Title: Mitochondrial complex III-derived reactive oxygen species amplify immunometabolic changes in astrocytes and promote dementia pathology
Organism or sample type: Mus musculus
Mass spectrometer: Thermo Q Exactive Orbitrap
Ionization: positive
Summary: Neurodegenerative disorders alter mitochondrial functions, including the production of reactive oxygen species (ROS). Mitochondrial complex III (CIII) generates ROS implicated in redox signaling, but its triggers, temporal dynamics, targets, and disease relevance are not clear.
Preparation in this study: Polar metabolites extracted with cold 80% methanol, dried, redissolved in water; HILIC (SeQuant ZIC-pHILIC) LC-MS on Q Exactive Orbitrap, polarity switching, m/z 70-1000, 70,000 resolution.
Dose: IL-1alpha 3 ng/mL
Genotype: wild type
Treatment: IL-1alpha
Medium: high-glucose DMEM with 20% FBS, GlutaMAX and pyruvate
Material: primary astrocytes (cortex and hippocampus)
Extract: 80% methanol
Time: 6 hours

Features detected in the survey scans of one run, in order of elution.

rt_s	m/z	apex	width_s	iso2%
516	280.138	1.5e5	28	-
516	184.061	1.4e5	141	-
516	310.042	6.1e4	63	-
516	324.026	5.4e4	25	-
516	183.028	4.8e4	31	-
516	281.031	4.8e4	25	-
516	303.007	3.5e4	19	-
517	348.038	2.1e5	23	28
517	267.031	1.4e5	30	-
517	350.018	1.4e5	25	-
517	432.008	1.0e5	23	51
517	203.006	8.6e4	26	-
517	269.010	7.5e4	29	-
517	288.029	5.9e4	35	-
517	248.004	5.5e4	24	-
517	247.053	5.1e4	30	-
517	244.033	5.0e4	25	-
517	165.001	4.3e4	25	-
517	449.023	4.3e4	16	-
517	201.039	4.1e4	23	-
517	282.015	3.9e4	20	-
517	182.014	3.7e4	35	-
517	451.002	3.0e4	14	-
519	263.027	1.7e5	29	-
519	389.015	1.1e5	15	24
519	313.000	9.0e4	26	-
519	243.983	7.9e4	23	-
519	181.031	7.8e4	20	-
519	347.005	5.0e4	15	-
519	352.015	3.8e4	24	-
520	306.028	2.2e5	26	-
520	312.111	7.1e4	18	-
520	264.017	6.8e4	23	-
520	308.007	5.7e4	24	-
520	269.028	5.6e4	18	-
521	225.020	1.5e5	56	-
521	208.025	1.3e5	37	-
521	329.006	1.1e5	21	-
521	262.977	5.7e4	24	-
521	330.973	5.3e4	23	-
521	196.097	4.2e4	14	-
521	385.994	4.0e4	16	-
521	207.124	3.4e4	30	-
522	369.212	1.3e5	18	-
522	241.227	2.9e4	134	-
524	189.123	1.6e5	13	-
524	249.001	6.5e4	23	-
524	150.091	3.1e4	29	-
524	144.138	2.9e4	97	-
525	171.076	5.9e4	22	-
525	229.227	5.7e4	468	-
526	165.045	1.1e5	5	-
526	163.109	9.8e4	11	-
526	227.018	4.9e4	25	-
526	164.143	4.1e4	111	-
526	176.164	3.9e4	5	-
526	185.115	3.2e4	24	-
527	182.048	3.2e5	17	-
527	211.068	1.8e5	11	-
527	130.050	1.5e5	25	-
527	172.060	7.6e4	12	-
527	260.196	7.1e4	12	-
527	206.067	5.4e4	22	-
527	184.065	4.9e4	90	-
527	152.082	4.4e4	60	-
527	370.216	3.3e4	14	-
529	134.081	1.8e5	14	-
529	208.081	1.3e5	141	-
529	184.094	6.8e4	9	-
529	138.055	6.2e4	85	-
529	201.072	3.9e4	81	-
529	429.052	3.9e4	7	-
529	384.080	3.5e4	6	-
529	326.069	3.4e4	11	-
529	106.045	3.1e4	7	-
529	465.011	2.9e4	6	-
530	236.037	5.4e4	29	-
530	367.046	5.0e4	29	-
530	181.162	4.8e4	421	-
530	450.057	4.5e4	30	-
531	122.071	3.2e5	13	-
531	267.107	1.1e5	27	-
531	166.064	3.4e4	50	-
532	166.048	1.3e5	26	-
532	116.107	7.4e4	12	-
532	286.044	6.6e4	27	-
532	147.117	5.7e4	16	-
532	266.035	5.7e4	25	-
532	135.055	5.2e4	130	-
532	428.065	5.0e4	14	-
532	529.101	4.8e4	16	-
532	390.054	3.9e4	19	-
532	119.060	3.9e4	28	-
532	278.036	3.7e4	23	-
532	102.066	3.6e4	150	-
532	96.064	3.3e4	60	-
534	327.079	2.9e5	21	-
534	264.071	2.6e5	16	-
534	182.072	1.1e5	13	-
534	123.040	9.4e4	147	-
534	368.056	7.7e4	22	-
534	158.096	6.3e4	174	-
534	126.128	5.0e4	41	-
534	218.027	4.6e4	23	-
534	343.053	4.2e4	17	-
534	549.062	3.3e4	12	-
534	108.081	3.2e4	85	-
535	221.185	2.8e5	7	-
535	148.114	2.7e5	18	-
535	94.045	2.7e5	198	-
535	207.206	2.4e5	6	-
535	270.202	2.1e5	7	-
535	286.053	1.6e5	20	-
535	126.021	1.5e5	155	-
535	114.558	1.1e5	36	-
535	587.169	8.9e4	13	-
535	507.130	5.6e4	11	-
535	186.185	5.5e4	206	-
535	396.097	5.3e4	7	-
535	111.044	5.1e4	31	-
535	288.050	3.8e4	11	-
536	227.069	3.7e5	120	-
536	119.049	3.2e5	15	-
536	147.044	3.0e5	16	-
536	565.187	2.9e5	11	-
536	104.113	2.2e5	12	-
536	427.054	1.3e5	29	-
536	647.177	1.2e5	11	-
536	445.146	1.1e5	12	-
536	526.124	1.1e5	16	32
536	395.098	8.5e4	11	-
536	390.036	7.8e4	26	-
536	206.086	7.1e4	11	-
536	548.107	6.8e4	17	-
536	484.115	6.1e4	15	-
536	287.040	6.1e4	23	-
536	137.060	5.9e4	5	-
536	286.103	5.8e4	11	-
536	121.065	5.2e4	20	-
536	469.091	4.4e4	21	-
536	486.093	4.4e4	13	-
536	328.035	3.7e4	12	-
536	214.056	3.5e4	13	-
537	304.087	3.8e5	20	18
537	261.144	3.2e5	12	-
537	226.073	2.8e5	99	-
537	142.035	2.1e5	152	-
537	166.058	2.0e5	11	-
537	223.107	1.8e5	16	-
537	144.102	1.4e5	21	-
537	186.043	1.2e5	67	-
537	183.078	8.9e4	17	-
537	406.095	8.6e4	17	-
537	324.092	8.6e4	18	-
537	389.058	5.5e4	16	-
537	426.150	5.4e4	10	-
537	329.077	4.7e4	21	-
537	326.056	4.5e4	16	-
537	530.102	4.3e4	15	-
537	394.593	4.1e4	9	-
537	768.229	3.9e4	6	-
537	405.072	3.8e4	14	-
537	113.046	3.4e4	70	-
538	285.042	3.8e5	29	-
538	226.045	1.5e5	17	-
538	118.065	1.4e5	16	-
538	466.116	1.4e5	16	-
538	444.134	1.1e5	9	-
538	301.016	8.9e4	27	-
538	185.045	8.5e4	23	-
538	482.090	8.1e4	15	-
538	528.104	8.0e4	15	-
538	342.043	7.4e4	27	-
538	164.070	6.0e4	26	-
538	124.076	5.7e4	55	-
538	323.082	5.6e4	14	-
538	649.155	5.3e4	11	-
538	142.050	5.2e4	88	-
538	564.176	4.9e4	11	-
538	266.068	4.8e4	16	-
538	383.103	4.7e4	13	-
538	241.049	4.2e4	28	-
538	277.051	4.0e4	23	-
538	128.143	3.8e4	148	-
538	385.043	3.7e4	23	-
538	768.551	3.7e4	31	-
538	167.058	3.5e4	30	-
538	94.032	3.3e4	52	-
540	164.067	2.2e5	171	-
540	217.154	1.7e5	17	-
540	144.048	1.5e5	24	-
540	165.058	1.2e5	21	-
540	125.025	1.2e5	151	-
540	386.077	9.3e4	23	-
540	136.112	4.9e4	47	-
540	308.046	4.8e4	20	-
540	125.027	4.3e4	129	-
540	407.078	3.9e4	21	-
540	165.065	3.5e4	22	-
540	282.081	2.9e4	11	-
540	430.093	2.9e4	17	-
541	203.052	1.8e5	18	-
541	173.092	1.3e5	11	-
541	388.057	1.3e5	26	-
541	206.102	7.5e4	11	-
541	206.067	5.8e4	36	-
541	141.051	5.2e4	29	-
541	608.114	4.7e4	7	-
541	127.058	4.1e4	79	-
541	143.018	3.9e4	19	-
541	530.083	3.5e4	12	-
541	325.073	3.4e4	18	-
542	122.081	2.2e5	17	-
542	228.097	2.0e5	10	-
542	206.087	5.9e4	26	-
542	227.076	5.8e4	32	-
542	156.102	5.7e4	18	-
542	244.094	5.5e4	11	-
542	407.051	4.1e4	14	-
542	428.054	3.7e4	16	-
543	309.059	1.2e5	29	-
543	222.054	1.2e5	70	-
543	487.062	4.6e4	30	-
543	247.053	3.8e4	35	-
543	112.039	3.5e4	53	-
546	196.003	1.5e5	9	-
546	197.001	1.0e5	10	-
546	227.018	3.0e4	34	-
547	152.037	4.8e4	13	-
547	172.169	3.4e4	42	-
547	183.028	3.3e4	28	-
547	108.044	3.1e4	48	-
547	204.053	3.0e4	44	-
548	165.043	8.1e4	19	-
548	177.087	7.3e4	11	-
548	249.001	5.1e4	36	-
548	98.060	4.2e4	49	-
548	161.092	4.2e4	14	-
548	118.081	4.0e4	8	-
548	244.129	3.9e4	13	-
548	281.031	2.9e4	9	-
550	361.083	6.9e4	13	-
550	116.143	6.1e4	155	-
550	153.066	4.6e4	49	-
550	248.004	4.6e4	31	-
550	307.029	4.0e4	27	-
550	432.008	3.9e4	18	-
550	181.031	3.7e4	13	-
551	157.061	8.8e4	14	-
551	350.018	8.2e4	32	-
551	127.039	3.3e4	41	-
552	357.212	6.2e4	20	-
552	262.977	4.1e4	40	-
552	308.007	4.0e4	30	-
552	324.026	3.8e4	23	-
553	389.015	5.5e4	28	-
553	313.018	3.5e4	34	-
553	264.018	3.2e4	32	-
553	203.183	2.9e4	37	-
555	165.058	7.9e4	31	-
555	227.087	7.5e4	27	-
555	345.026	4.1e4	18	-
555	330.973	3.0e4	22	-
556	282.068	3.4e5	18	13
556	100.076	2.5e5	58	-
556	132.065	1.3e5	18	-
556	304.050	8.7e4	19	-
556	224.112	5.6e4	19	-
556	249.069	5.2e4	11	-
556	241.041	5.0e4	17	-
556	429.070	4.6e4	20	-
556	98.071	4.1e4	28	-
557	363.099	1.3e5	14	-
557	197.089	8.3e4	10	-
557	203.015	5.4e4	17	-
557	347.067	4.7e4	23	-
557	87.044	4.4e4	13	-
557	203.102	4.4e4	13	-
557	165.060	3.9e4	20	-
557	194.048	3.3e4	15	-
557	121.068	3.1e4	14	-
559	180.086	2.2e5	34	-
559	103.086	1.9e5	48	-
559	220.117	7.8e4	11	-
559	117.066	6.4e4	8	-
559	127.086	5.9e4	52	-
559	167.081	5.6e4	28	-
559	143.081	5.5e4	32	-
559	145.097	4.8e4	24	-
559	100.112	4.2e4	41	-
559	157.097	3.6e4	37	-
559	166.107	3.5e4	30	-
559	384.149	3.5e4	18	-
559	117.074	3.2e4	9	-
559	119.083	3.1e4	33	-
560	200.996	3.2e5	5	-
560	147.076	3.1e5	9	-
560	204.123	1.8e5	6	-
560	182.032	1.4e5	5	-
560	148.060	1.3e5	6	-
560	181.014	1.0e5	6	-
560	111.092	9.2e4	15	-
560	240.027	9.1e4	8	-
560	126.066	7.2e4	45	-
560	113.071	5.6e4	53	-
560	155.081	5.2e4	37	-
560	140.082	5.2e4	8	-
560	189.087	5.2e4	10	-
560	171.076	5.1e4	14	-
560	205.097	4.9e4	6	-
560	137.065	4.5e4	44	-
560	129.102	4.3e4	49	-
560	117.102	4.2e4	53	-
560	138.066	3.9e4	44	-
560	348.069	3.7e4	41	-
560	169.097	3.7e4	43	-
560	89.071	3.6e4	14	-
561	210.100	1.7e5	44	-
561	300.103	1.6e5	11	-
561	387.134	1.0e5	13	-
561	422.161	8.1e4	8	-
561	262.077	7.4e4	15	-
561	118.090	6.2e4	15	-
561	385.081	5.3e4	13	-
561	351.026	3.7e4	17	-
561	248.169	3.7e4	42	-
561	150.112	3.2e4	36	-
561	202.107	3.1e4	45	-
562	287.058	3.9e5	18	16
562	201.087	1.1e5	11	-
562	322.085	8.0e4	13	-
562	303.032	7.0e4	20	-
562	328.072	5.2e4	18	-
562	369.049	4.8e4	18	-
562	349.046	4.3e4	19	-
562	256.069	4.0e4	9	-
562	219.110	3.5e4	10	-
562	270.148	3.0e4	28	-
562	241.129	2.9e4	9	-
564	127.050	1.7e5	12	-
564	206.088	3.6e4	23	-
564	181.031	3.0e4	12	-
565	369.061	5.1e4	20	-
565	112.075	4.8e4	53	-
565	244.033	3.9e4	31	-
566	128.953	7.2e4	18	-
566	325.014	3.4e4	14	-
566	168.065	3.1e4	42	-
568	165.045	8.1e4	18	-
568	243.983	7.6e4	34	-
568	108.068	4.8e4	42	-
568	457.111	4.6e4	14	-
568	126.091	3.3e4	171	-
568	206.069	2.9e4	13	-
568	170.081	2.9e4	41	-
569	222.000	4.7e4	36	-
569	142.948	4.2e4	34	-
569	169.133	3.3e4	48	-
570	207.124	3.3e4	39	-
571	151.086	3.8e4	53	-
573	276.144	6.0e4	13	-
573	155.118	3.1e4	45	-
574	106.086	3.9e5	19	-
574	247.140	2.0e5	14	-
574	183.043	3.9e4	10	-
574	307.012	3.2e4	12	-
575	148.097	2.7e5	37	-
575	89.107	2.5e5	47	-
575	342.043	1.4e5	15	-
575	344.133	8.1e4	15	-
575	322.998	4.7e4	13	-
575	233.063	4.2e4	23	-
575	367.033	4.2e4	10	-
575	134.117	3.0e4	30	-
575	306.103	3.0e4	8	-
576	244.066	1.5e5	15	-
576	301.016	1.3e5	15	-
576	388.057	1.1e5	14	23
576	390.036	9.5e4	14	28
576	326.057	7.4e4	13	30
576	427.054	5.9e4	11	-
576	143.018	4.9e4	15	-
576	174.087	4.2e4	18	-
576	407.051	3.6e4	15	-
576	328.036	3.5e4	13	-
576	487.062	3.1e4	9	-
578	450.057	4.9e4	13	-
578	188.035	4.9e4	10	-
578	405.072	4.0e4	9	-
579	203.052	3.2e5	9	-
579	391.101	1.6e5	7	-
579	190.107	1.2e5	43	-
579	266.035	1.0e5	14	-
579	481.079	9.0e4	12	-
579	198.089	6.0e4	11	-
579	307.025	5.0e4	9	-
579	390.104	4.5e4	5	-
579	384.083	4.1e4	6	-
579	353.044	3.4e4	9	-
579	188.091	3.1e4	42	-
